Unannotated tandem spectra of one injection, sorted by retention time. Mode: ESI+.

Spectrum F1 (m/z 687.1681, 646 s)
[670.974,1] [671.226,1] [671.473,1] [684.747,1] [684.999,1] [685.478,1] [687.168,100]

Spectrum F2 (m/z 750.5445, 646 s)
[687.168,1] [701.511,1] [701.843,2] [702.179,1] [702.511,1] [707.748,1] [719.004,1] [719.255,1] [729.762,1] [730.014,1] [730.264,1] [730.520,1] [750.545,100]

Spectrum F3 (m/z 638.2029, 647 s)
[123.048,5] [158.971,3] [181.092,2] [193.092,3] [197.087,4] [209.088,4] [223.108,4] [226.962,6] [237.121,2] [255.130,2] [267.133,2] [277.151,2] [329.172,6] [638.204,100]

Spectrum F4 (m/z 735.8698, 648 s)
[686.834,4] [687.167,5] [687.503,4] [687.838,2] [716.185,1] [716.518,1] [717.516,1] [717.765,2] [718.264,1] [718.509,3] [718.756,4] [719.006,3] [719.259,1] [735.868,100]

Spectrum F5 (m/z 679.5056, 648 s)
[200.961,34] [380.265,49] [389.268,39] [409.286,76] [438.310,68] [447.312,36] [467.327,79] [467.830,41] [496.354,58] [496.855,36] [659.967,38] [660.215,100] [660.472,81] [677.155,37]

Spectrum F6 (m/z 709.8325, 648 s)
[686.833,93] [687.168,100] [687.503,68] [687.838,32] [688.173,12] [706.511,26] [706.758,25] [706.849,14] [707.010,19] [707.260,12] [707.501,40] [707.749,53] [708.000,44] [708.250,26]

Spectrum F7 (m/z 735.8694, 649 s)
[226.962,1] [686.833,2] [687.167,4] [687.500,3] [687.837,2] [717.517,1] [717.764,1] [718.014,1] [718.507,2] [718.759,2] [719.006,3] [719.257,2] [719.511,1] [735.869,100]

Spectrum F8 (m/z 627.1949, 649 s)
[123.047,9] [137.063,6] [181.092,4] [193.092,4] [197.089,4] [211.105,3] [223.106,4] [226.962,5] [237.119,4] [255.133,5] [311.164,5] [329.172,7] [625.341,4] [627.195,100]

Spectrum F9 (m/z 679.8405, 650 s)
[123.047,61] [380.264,91] [389.270,71] [409.284,100] [438.309,80] [438.813,60] [447.315,57] [467.330,79] [496.354,58] [496.855,49] [525.372,60] [659.968,55] [660.218,86] [660.466,65]

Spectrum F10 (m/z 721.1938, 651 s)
[701.509,4] [701.847,4] [707.502,3] [707.751,5] [708.000,4] [717.766,5] [718.015,7] [718.266,5] [718.506,12] [718.756,17] [719.007,15] [719.256,9] [719.511,6] [721.193,100]

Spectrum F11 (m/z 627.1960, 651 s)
[123.047,10] [137.063,4] [181.090,6] [193.090,5] [195.109,4] [197.087,5] [209.087,7] [255.133,4] [267.133,4] [295.165,5] [313.174,4] [329.172,5] [624.062,5] [627.195,100]

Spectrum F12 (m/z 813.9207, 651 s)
[123.048,1] [137.063,1] [181.091,1] [735.868,1] [764.888,1] [765.220,2] [765.556,1] [765.899,1] [777.292,1] [799.310,1] [810.573,1] [810.815,1] [811.576,1] [813.920,100]

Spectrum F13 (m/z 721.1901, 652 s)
[685.732,2] [701.846,2] [706.756,2] [707.745,2] [707.996,2] [717.767,3] [718.011,5] [718.266,2] [718.504,6] [718.754,10] [719.004,8] [719.255,5] [719.504,2] [721.190,100]

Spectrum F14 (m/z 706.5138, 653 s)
[226.961,2] [255.133,1] [674.479,1] [674.730,1] [685.737,1] [685.982,4] [686.236,2] [686.490,2] [686.831,19] [687.164,16] [687.499,10] [687.837,4] [688.170,1] [706.513,100]

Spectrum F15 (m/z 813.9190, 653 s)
[123.047,1] [226.962,1] [735.862,1] [764.886,1] [765.217,1] [777.293,1] [777.544,1] [798.906,1] [799.245,1] [799.557,1] [810.566,1] [811.730,1] [813.918,100]

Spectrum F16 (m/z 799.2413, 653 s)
[123.048,1] [197.089,1] [226.962,1] [255.130,1] [750.210,2] [750.540,2] [750.877,2] [751.210,1] [766.290,1] [779.562,1] [779.889,1] [795.573,1] [796.583,1] [799.242,100]

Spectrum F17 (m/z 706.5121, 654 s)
[123.046,1] [226.961,1] [255.133,1] [674.723,1] [674.973,1] [685.726,1] [685.983,3] [686.235,2] [686.486,1] [686.830,8] [687.164,6] [687.497,4] [687.831,2] [706.512,100]

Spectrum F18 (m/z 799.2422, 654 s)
[123.047,1] [137.061,1] [226.960,1] [237.119,1] [253.114,1] [255.131,1] [721.189,1] [750.209,1] [750.545,1] [750.875,1] [751.210,1] [795.578,1] [796.583,1] [799.240,100]

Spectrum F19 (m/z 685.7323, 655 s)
[123.047,6] [137.063,4] [179.074,4] [181.091,4] [193.091,3] [197.088,3] [237.118,4] [255.131,4] [325.176,4] [329.173,3] [674.475,4] [683.587,3] [683.662,4] [685.730,100]

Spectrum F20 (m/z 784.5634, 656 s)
[123.046,1] [137.063,1] [181.091,1] [706.514,1] [735.525,1] [735.860,2] [736.196,2] [736.537,1] [765.295,1] [766.036,1] [766.288,1] [766.537,1] [766.791,1] [784.563,100]

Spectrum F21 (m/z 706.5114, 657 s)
[226.960,1] [674.974,1] [685.981,1] [686.827,1] [687.166,1] [706.511,100]

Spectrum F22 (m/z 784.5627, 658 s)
[181.089,1] [329.170,1] [706.503,1] [735.528,1] [735.865,1] [736.197,1] [766.037,1] [766.282,1] [766.539,1] [766.785,1] [784.564,100]

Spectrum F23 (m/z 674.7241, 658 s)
[123.047,4] [137.063,4] [181.091,4] [195.107,4] [197.087,4] [200.958,3] [211.100,3] [237.118,3] [255.130,4] [329.173,4] [663.468,3] [671.619,9] [672.652,9] [674.722,100]

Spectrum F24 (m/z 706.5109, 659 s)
[685.980,1] [706.511,100]

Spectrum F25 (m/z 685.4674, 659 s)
[123.047,1] [652.715,1] [685.464,100]

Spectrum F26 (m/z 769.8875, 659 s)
[123.047,1] [226.962,1] [706.507,1] [720.851,1] [721.189,2] [721.522,2] [733.265,1] [755.023,1] [755.280,1] [755.528,1] [766.282,2] [766.535,2] [766.783,1] [769.887,100]

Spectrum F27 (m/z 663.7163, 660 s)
[123.046,4] [195.107,4] [197.086,3] [237.117,4] [255.131,3] [439.221,10] [440.223,4] [495.287,33] [496.289,11] [551.352,22] [552.357,8] [607.415,12] [608.422,5] [663.715,100]

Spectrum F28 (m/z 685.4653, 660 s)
[123.048,1] [683.629,1] [685.464,100]

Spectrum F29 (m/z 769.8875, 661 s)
[226.960,1] [706.175,1] [720.855,1] [721.186,1] [721.525,2] [733.269,1] [733.513,1] [755.281,1] [755.531,1] [766.277,1] [766.538,1] [766.784,1] [767.031,1] [769.888,100]

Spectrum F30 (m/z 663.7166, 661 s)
[123.046,6] [137.062,2] [197.086,4] [237.119,4] [383.153,3] [439.221,6] [495.285,21] [496.290,8] [551.350,13] [552.354,4] [607.416,8] [608.419,3] [652.456,3] [663.717,100]

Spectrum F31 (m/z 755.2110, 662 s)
[123.046,1] [137.062,1] [197.085,1] [685.468,1] [706.177,3] [706.513,5] [706.846,4] [707.181,2] [707.510,1] [722.003,1] [722.254,1] [735.529,1] [753.694,1] [755.212,100]

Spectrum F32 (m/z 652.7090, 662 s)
[123.047,4] [137.061,3] [181.091,3] [193.090,3] [197.087,5] [209.088,3] [211.105,2] [226.962,2] [235.142,2] [237.120,2] [264.279,11] [329.171,2] [649.456,3] [652.708,100]

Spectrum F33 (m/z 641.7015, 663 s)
[123.046,6] [137.063,5] [181.090,5] [193.093,3] [197.086,3] [209.085,3] [237.119,3] [239.099,3] [251.136,3] [255.130,3] [323.156,3] [329.171,4] [341.168,3] [641.701,100]

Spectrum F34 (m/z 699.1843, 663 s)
[380.259,39] [409.283,38] [438.306,59] [467.330,49] [496.347,37] [554.392,32] [695.748,61] [696.000,96] [696.247,59] [696.492,85] [696.736,100] [696.989,73] [697.236,31] [697.670,31]

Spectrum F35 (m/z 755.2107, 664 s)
[123.046,1] [209.088,1] [706.177,3] [706.509,4] [706.845,4] [707.176,1] [707.515,1] [722.005,1] [722.255,1] [722.502,1] [722.755,1] [753.551,1] [755.210,100]

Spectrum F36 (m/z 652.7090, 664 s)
[123.046,6] [179.075,3] [181.091,4] [195.106,3] [197.084,3] [223.105,3] [235.138,3] [237.118,4] [264.279,13] [265.280,3] [282.293,2] [295.163,2] [329.169,5] [652.708,100]

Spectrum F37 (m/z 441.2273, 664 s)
[121.067,29] [123.046,100] [137.061,42] [177.095,28] [179.075,26] [181.090,33] [183.069,32] [193.091,40] [197.084,28] [209.087,34] [237.119,48] [251.134,36] [255.130,49] [439.251,27]

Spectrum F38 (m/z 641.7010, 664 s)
[123.046,9] [137.062,3] [181.091,6] [193.091,2] [197.085,5] [209.088,3] [223.107,2] [237.117,4] [255.130,3] [267.130,2] [329.166,3] [341.172,2] [639.396,4] [641.702,100]

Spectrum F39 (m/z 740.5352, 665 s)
[123.046,2] [137.063,1] [700.242,1] [711.246,1] [720.854,2] [721.184,3] [721.519,2] [722.002,3] [722.252,4] [722.502,4] [722.754,2] [737.531,2] [738.528,1] [740.534,100]

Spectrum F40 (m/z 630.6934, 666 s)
[123.046,11] [137.061,8] [181.089,7] [183.068,4] [195.107,7] [197.085,5] [209.084,4] [226.959,7] [237.118,5] [255.128,7] [329.168,10] [627.554,5] [628.592,4] [630.694,100]

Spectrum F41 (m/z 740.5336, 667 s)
[123.047,1] [137.062,1] [193.091,1] [711.245,1] [720.856,1] [721.516,1] [722.005,2] [722.251,3] [722.507,2] [722.758,2] [723.008,1] [737.531,1] [738.527,1] [740.534,100]

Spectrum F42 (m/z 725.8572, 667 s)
[685.463,7] [686.465,4] [706.175,12] [706.509,12] [706.846,6] [707.178,3] [710.999,3] [711.249,5] [711.497,3] [722.256,8] [722.505,8] [722.756,6] [723.007,2] [725.859,100]

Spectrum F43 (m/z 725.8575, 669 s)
[685.462,5] [686.467,2] [706.177,4] [706.510,4] [706.845,2] [707.182,1] [710.996,1] [711.247,2] [711.500,3] [722.255,3] [722.504,4] [722.756,3] [723.007,1] [725.857,100]

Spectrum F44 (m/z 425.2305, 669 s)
[123.046,100] [137.063,35] [177.093,33] [179.075,27] [181.091,35] [193.091,31] [195.106,31] [209.086,37] [223.102,37] [237.118,43] [251.134,25] [293.148,25] [295.163,35] [423.249,27]

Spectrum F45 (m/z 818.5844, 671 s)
[123.047,1] [181.089,1] [251.136,1] [255.127,1] [725.862,1] [769.538,1] [769.887,1] [770.220,1] [774.227,1] [774.897,1] [802.807,1] [815.081,1] [815.581,1] [818.585,100]

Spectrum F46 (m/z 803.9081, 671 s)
[123.045,1] [137.063,1] [226.959,1] [725.856,1] [754.875,2] [755.212,3] [755.543,2] [755.882,1] [801.444,1] [801.565,1] [801.816,2] [802.068,1] [802.322,1] [803.908,100]

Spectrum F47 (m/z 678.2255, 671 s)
[123.046,6] [181.091,3] [183.071,3] [193.091,3] [197.086,3] [200.957,3] [237.120,3] [329.168,3] [385.195,3] [666.966,4] [674.470,3] [674.729,6] [674.971,3] [678.225,100]

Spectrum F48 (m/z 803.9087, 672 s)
[137.063,1] [197.086,1] [226.960,1] [725.519,1] [725.858,1] [754.875,1] [755.206,1] [755.539,1] [770.028,1] [801.567,1] [801.825,1] [802.073,1] [802.314,1] [803.909,100]

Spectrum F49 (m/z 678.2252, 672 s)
[123.046,6] [137.063,3] [197.084,4] [200.959,4] [211.101,3] [226.960,3] [237.117,3] [251.135,2] [255.131,4] [271.127,2] [313.175,3] [329.170,4] [674.726,3] [678.226,100]

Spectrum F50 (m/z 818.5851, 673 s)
[123.046,1] [137.062,1] [181.090,1] [226.959,1] [329.168,1] [385.196,1] [459.235,1] [725.523,1] [740.541,1] [774.223,1] [774.557,1] [774.895,1] [781.037,1] [818.586,100]

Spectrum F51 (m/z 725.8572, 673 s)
[685.461,2] [686.463,1] [689.232,1] [711.244,1] [711.496,1] [722.254,1] [722.506,1] [722.753,1] [725.857,100]

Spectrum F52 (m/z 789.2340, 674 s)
[123.046,1] [179.074,1] [197.087,1] [725.528,1] [725.857,1] [740.199,2] [740.533,3] [740.868,2] [741.196,1] [769.543,1] [769.784,1] [770.036,1] [785.571,1] [789.233,100]

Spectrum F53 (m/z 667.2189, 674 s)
[123.046,5] [137.061,3] [179.113,3] [181.091,6] [195.108,3] [197.084,4] [209.086,3] [226.960,4] [255.132,3] [295.161,3] [329.169,4] [663.711,5] [664.214,3] [667.218,100]

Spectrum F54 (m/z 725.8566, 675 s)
[685.460,1] [686.465,1] [711.241,1] [722.252,1] [722.507,1] [725.856,100]

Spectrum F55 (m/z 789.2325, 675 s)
[197.085,1] [255.128,1] [725.520,1] [725.854,1] [740.197,1] [740.530,3] [740.867,1] [741.200,1] [769.531,1] [769.779,1] [770.284,1] [786.567,1] [787.563,1] [789.232,100]

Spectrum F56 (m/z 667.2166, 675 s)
[123.046,6] [137.063,2] [181.090,4] [193.091,3] [197.084,4] [226.961,4] [237.117,4] [251.135,2] [255.131,2] [311.154,3] [311.308,2] [663.719,2] [665.376,2] [667.217,100]

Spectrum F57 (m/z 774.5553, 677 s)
[181.089,1] [197.086,1] [226.960,1] [725.519,5] [725.855,8] [726.189,5] [726.524,3] [726.858,1] [736.763,1] [737.015,1] [737.268,1] [758.773,2] [759.027,2] [774.556,100]

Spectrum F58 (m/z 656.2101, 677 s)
[123.047,6] [137.063,5] [181.089,5] [195.106,4] [197.084,4] [209.085,4] [237.118,3] [253.113,3] [255.129,5] [295.164,3] [311.160,3] [329.166,3] [341.174,3] [656.210,100]

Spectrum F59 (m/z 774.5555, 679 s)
[123.046,1] [137.062,1] [237.118,1] [725.519,3] [725.854,6] [726.188,4] [726.521,2] [737.008,1] [758.524,1] [758.775,1] [759.027,1] [759.274,1] [772.538,1] [774.555,100]

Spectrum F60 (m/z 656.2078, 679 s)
[123.046,7] [137.061,5] [181.089,4] [193.090,2] [209.084,5] [211.103,3] [221.124,2] [223.103,3] [237.120,3] [251.132,3] [255.129,2] [295.162,3] [313.174,3] [656.208,100]

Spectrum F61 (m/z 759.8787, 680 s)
[123.045,2] [197.085,1] [237.115,1] [255.129,1] [725.757,1] [740.196,3] [740.526,4] [740.868,2] [747.768,1] [748.016,1] [757.537,2] [758.042,2] [758.289,1] [759.878,100]

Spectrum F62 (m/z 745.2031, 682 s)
[123.045,2] [725.518,16] [725.756,4] [725.853,15] [726.004,3] [726.188,8] [726.252,2] [726.520,4] [726.856,2] [741.533,1] [743.024,2] [743.275,4] [743.525,3] [745.202,100]

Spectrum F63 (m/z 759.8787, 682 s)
[123.046,2] [181.090,1] [197.084,1] [725.753,1] [740.191,1] [740.530,1] [747.771,1] [756.550,1] [757.413,1] [757.547,2] [757.690,1] [757.779,1] [758.034,1] [759.878,100]

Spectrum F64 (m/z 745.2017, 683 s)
[123.045,1] [237.117,1] [255.129,1] [725.517,8] [725.751,2] [725.855,6] [726.005,2] [726.189,4] [726.251,2] [726.518,2] [743.024,1] [743.274,1] [743.523,2] [745.201,100]

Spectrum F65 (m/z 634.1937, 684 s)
[90.979,4] [123.045,11] [137.061,5] [158.969,4] [181.090,6] [195.105,4] [197.087,5] [226.958,12] [255.127,6] [311.155,4] [329.166,11] [631.358,4] [631.500,4] [634.193,100]

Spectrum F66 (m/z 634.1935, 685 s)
[123.044,10] [158.969,7] [181.089,9] [183.069,6] [193.088,5] [195.105,7] [197.086,7] [226.958,12] [237.117,6] [255.127,5] [313.170,5] [329.168,13] [631.346,5] [634.193,100]

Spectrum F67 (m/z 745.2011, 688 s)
[725.510,1] [725.753,1] [726.002,1] [745.201,100]

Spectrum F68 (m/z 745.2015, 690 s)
[744.521,1] [744.867,86] [745.011,1] [745.203,100] [745.367,1] [745.537,72]

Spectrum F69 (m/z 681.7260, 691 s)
[103.017,3] [123.044,8] [181.090,4] [193.088,4] [195.106,5] [197.084,5] [209.084,4] [251.133,3] [255.130,4] [293.145,3] [329.167,4] [678.468,4] [679.485,6] [681.726,100]

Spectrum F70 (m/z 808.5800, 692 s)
[197.088,1] [226.961,1] [255.126,1] [403.210,1] [744.867,1] [745.204,1] [745.543,1] [759.549,2] [759.876,3] [760.218,1] [760.548,1] [806.304,1] [806.569,1] [808.579,100]

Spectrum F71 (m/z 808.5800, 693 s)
[123.048,1] [137.062,1] [197.089,1] [226.960,1] [255.129,1] [744.865,1] [745.201,1] [745.537,1] [759.543,1] [759.878,2] [760.213,2] [773.289,1] [790.803,1] [808.580,100]

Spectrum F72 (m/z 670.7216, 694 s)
[123.046,9] [137.063,5] [181.089,4] [193.090,5] [197.085,6] [221.123,4] [237.121,4] [255.129,4] [295.163,4] [309.175,4] [329.171,5] [369.200,4] [667.473,5] [670.722,100]

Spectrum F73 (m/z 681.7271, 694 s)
[123.046,13] [137.061,3] [181.090,3] [183.068,4] [193.090,3] [197.085,5] [209.089,5] [226.958,3] [237.118,5] [255.129,5] [329.171,4] [341.168,3] [679.484,5] [681.728,100]

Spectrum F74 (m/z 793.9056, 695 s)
[123.048,1] [255.130,1] [744.870,4] [745.208,7] [745.541,5] [745.876,3] [746.212,1] [773.536,1] [779.553,1] [790.565,1] [790.798,1] [791.060,1] [791.307,1] [793.905,100]

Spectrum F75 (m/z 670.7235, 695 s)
[123.046,13] [137.062,7] [179.075,3] [181.091,8] [193.091,4] [209.087,4] [237.117,4] [251.133,3] [255.129,6] [295.158,3] [313.173,3] [329.170,6] [667.472,3] [670.722,100]

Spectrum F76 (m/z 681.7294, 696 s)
[123.046,12] [137.063,3] [181.090,3] [193.090,4] [195.106,4] [197.087,6] [209.086,4] [211.102,5] [221.121,3] [253.113,3] [329.167,5] [679.379,4] [679.483,7] [681.728,100]

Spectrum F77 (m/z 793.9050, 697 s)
[123.047,1] [137.062,1] [197.087,1] [209.084,1] [255.130,1] [744.874,4] [745.204,6] [745.541,4] [745.873,2] [746.208,1] [773.298,1] [773.535,1] [791.060,2] [793.906,100]

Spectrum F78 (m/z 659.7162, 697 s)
[123.045,8] [137.062,3] [181.090,8] [195.106,4] [197.087,4] [209.084,5] [255.130,4] [295.160,3] [311.158,4] [329.170,7] [656.629,18] [657.586,4] [657.633,7] [659.716,100]

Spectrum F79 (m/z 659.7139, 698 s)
[123.046,10] [137.061,4] [181.089,4] [195.106,5] [197.087,5] [209.085,3] [211.101,3] [237.119,3] [251.136,3] [313.171,4] [329.168,7] [656.624,22] [657.635,7] [659.713,100]

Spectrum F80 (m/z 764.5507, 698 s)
[123.046,1] [729.262,1] [744.868,11] [745.205,11] [745.537,7] [745.871,4] [751.271,1] [760.877,1] [762.031,3] [762.279,4] [762.532,5] [762.780,4] [763.033,1] [764.551,100]

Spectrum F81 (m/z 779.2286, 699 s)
[123.046,2] [197.086,1] [226.960,1] [251.134,1] [255.127,1] [403.205,1] [759.549,1] [759.887,1] [762.284,1] [762.528,1] [776.797,1] [777.036,1] [777.548,1] [779.227,100]

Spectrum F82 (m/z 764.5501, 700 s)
[329.169,1] [729.259,1] [729.507,1] [744.865,5] [745.202,5] [745.536,3] [745.870,1] [751.520,1] [762.027,1] [762.280,2] [762.532,2] [762.775,1] [763.027,1] [764.551,100]

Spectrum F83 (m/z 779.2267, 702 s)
[123.046,1] [137.061,1] [181.089,1] [195.104,1] [197.085,1] [237.119,1] [255.129,1] [403.205,1] [776.539,1] [776.794,1] [777.037,1] [777.289,1] [777.533,1] [779.227,100]

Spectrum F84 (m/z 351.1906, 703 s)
[123.045,9] [179.074,4] [179.110,5] [181.089,7] [209.087,4] [221.122,5] [223.101,6] [235.133,4] [237.118,5] [291.130,4] [291.168,8] [293.146,10] [349.195,100] [351.190,16]

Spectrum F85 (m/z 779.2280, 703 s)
[123.046,1] [181.089,1] [193.090,1] [197.083,1] [237.120,1] [311.155,1] [764.219,1] [776.539,1] [776.794,3] [777.048,1] [777.290,2] [777.443,1] [777.543,1] [779.227,100]

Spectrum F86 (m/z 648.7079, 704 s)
[123.046,10] [137.061,10] [181.089,7] [195.107,3] [197.085,6] [209.085,4] [211.101,4] [223.100,4] [235.139,4] [237.118,4] [251.136,3] [255.130,7] [329.169,11] [648.706,100]

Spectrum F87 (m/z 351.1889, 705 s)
[121.066,7] [123.046,8] [179.074,7] [181.091,10] [209.085,5] [221.123,9] [223.100,8] [235.101,4] [291.163,7] [293.144,10] [293.179,4] [295.161,4] [349.195,100] [351.190,16]

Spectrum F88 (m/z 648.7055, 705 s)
[123.045,11] [137.062,6] [179.074,3] [181.089,6] [193.088,3] [195.104,4] [197.085,7] [209.085,4] [253.111,4] [255.127,6] [295.161,4] [329.168,9] [341.165,4] [648.704,100]

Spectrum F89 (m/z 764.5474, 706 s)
[763.860,1] [764.213,78] [764.431,1] [764.547,100] [764.681,1] [764.882,71]

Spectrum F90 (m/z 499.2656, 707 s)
[90.979,31] [123.045,100] [137.060,31] [158.969,46] [179.072,32] [181.088,70] [193.089,34] [195.106,40] [209.082,48] [226.956,30] [235.136,41] [237.115,58] [255.127,38] [496.346,31]

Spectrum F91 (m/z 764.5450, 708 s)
[762.271,1] [762.533,1] [764.545,100]

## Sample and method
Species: Mus musculus
Instrument: maXis
Study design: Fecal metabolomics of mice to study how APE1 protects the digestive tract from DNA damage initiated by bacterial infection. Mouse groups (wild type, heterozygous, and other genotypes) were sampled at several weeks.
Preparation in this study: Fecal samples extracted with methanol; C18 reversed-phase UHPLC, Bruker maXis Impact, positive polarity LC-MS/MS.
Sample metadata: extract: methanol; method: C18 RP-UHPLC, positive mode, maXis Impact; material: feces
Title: SEED Mouse Fecal
Accession: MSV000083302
